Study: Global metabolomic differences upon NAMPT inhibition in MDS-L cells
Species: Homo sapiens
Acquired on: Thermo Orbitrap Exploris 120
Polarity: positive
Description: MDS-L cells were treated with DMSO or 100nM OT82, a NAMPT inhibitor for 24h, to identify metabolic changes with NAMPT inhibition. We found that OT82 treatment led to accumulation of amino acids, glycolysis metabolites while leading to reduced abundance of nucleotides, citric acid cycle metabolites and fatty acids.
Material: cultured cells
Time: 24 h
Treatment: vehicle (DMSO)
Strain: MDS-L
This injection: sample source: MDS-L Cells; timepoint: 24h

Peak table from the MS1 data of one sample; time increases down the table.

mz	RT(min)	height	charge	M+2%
184.001	1.97	1.4e5	-	-
351.178	1.97	1.0e5	-	-
237.043	1.97	9.6e4	-	-
346.222	1.97	7.4e4	-	-
111.117	1.97	7.3e4	-	-
353.194	1.97	7.2e4	-	-
201.149	1.97	7.2e4	-	-
283.154	1.97	7.0e4	-	-
285.290	1.97	6.8e4	-	-
406.748	1.97	5.9e4	-	-
320.207	1.97	5.8e4	-	-
594.377	1.97	5.7e4	-	-
437.215	1.97	5.6e4	-	-
330.191	1.97	5.0e4	-	-
380.164	1.97	4.9e4	-	-
238.041	1.97	4.8e4	-	-
114.055	1.97	4.4e4	-	-
114.967	1.97	4.4e4	-	-
287.183	1.97	3.4e5	-	-
200.165	1.97	1.8e5	-	-
480.309	1.97	1.7e5	-	-
265.201	1.97	1.6e5	-	-
323.146	1.97	1.4e5	-	-
365.193	1.97	1.3e5	-	-
307.151	1.97	1.2e5	-	-
407.204	1.97	9.7e4	-	-
309.167	1.97	9.7e4	-	-
204.021	1.97	8.2e4	-	-
318.191	1.97	7.7e4	-	-
435.031	1.97	7.5e4	-	-
114.037	1.97	6.6e4	-	-
318.227	1.97	6.4e4	-	-
455.226	1.97	5.5e4	-	-
361.162	1.97	4.9e4	-	-
348.238	1.97	4.5e4	-	-
384.296	1.98	4.2e5	1	-
367.269	1.98	3.2e5	1	14
222.146	1.98	2.8e5	-	-
385.183	1.98	1.4e5	-	-
301.162	1.98	1.2e5	-	-
383.204	1.98	1.1e5	-	-
379.173	1.98	1.1e5	-	-
237.149	1.98	7.7e4	-	-
221.115	1.98	7.4e4	-	-
300.181	1.98	7.0e4	-	-
415.233	1.98	5.7e4	-	-
423.236	1.98	4.4e4	-	-
207.018	1.98	4.2e5	1	-
362.218	1.98	2.7e5	1	-
327.180	1.98	1.5e5	-	-
305.136	1.98	1.2e5	-	-
349.162	1.98	9.5e4	-	-
369.189	1.98	9.3e4	-	-
113.519	1.98	8.1e4	-	-
330.228	1.98	7.6e4	-	-
207.124	1.98	7.2e4	-	-
225.149	1.98	6.8e4	-	-
328.212	1.98	5.6e4	-	-
221.154	1.98	4.2e4	-	-
213.076	1.98	3.8e4	-	-
132.531	1.98	4.3e5	-	-
119.014	1.98	3.4e5	-	-
387.274	1.98	2.2e5	1	-
405.285	1.98	2.2e5	-	-
135.081	1.98	1.3e5	-	-
390.248	1.98	1.1e5	-	-
253.144	1.98	9.1e4	-	-
383.147	1.98	9.1e4	-	-
297.168	1.98	7.8e4	-	-
377.157	1.98	5.6e4	-	-
402.263	1.98	5.3e4	-	-
411.199	1.98	5.2e4	-	-
333.131	1.98	5.2e4	-	-
347.147	1.98	4.9e4	-	-
200.237	1.99	1.8e5	-	-
87.081	1.99	1.1e5	-	-
422.311	1.99	9.7e4	-	-
443.240	1.99	7.1e4	-	-
261.110	1.99	4.7e4	-	-
171.149	1.99	2.8e5	-	-
199.130	1.99	2.0e5	-	-
401.266	1.99	1.2e5	-	-
155.994	1.99	1.0e5	-	-
718.575	1.99	1.0e5	1	-
277.141	1.99	8.9e4	-	-
393.330	1.99	7.4e4	-	-
255.159	1.99	7.2e4	-	-
239.164	1.99	7.2e4	-	-
393.188	1.99	7.1e4	-	-
397.184	1.99	6.3e4	-	-
319.152	1.99	6.2e4	-	-
256.263	1.99	5.4e4	-	-
325.200	1.99	4.9e4	-	-
275.125	1.99	4.9e4	-	-
256.154	1.99	4.8e4	-	-
160.984	1.99	3.4e4	-	-
244.264	2.00	4.5e5	1	-
387.235	2.00	2.7e5	-	-
391.284	2.00	1.5e5	-	-
315.178	2.00	1.5e5	-	-
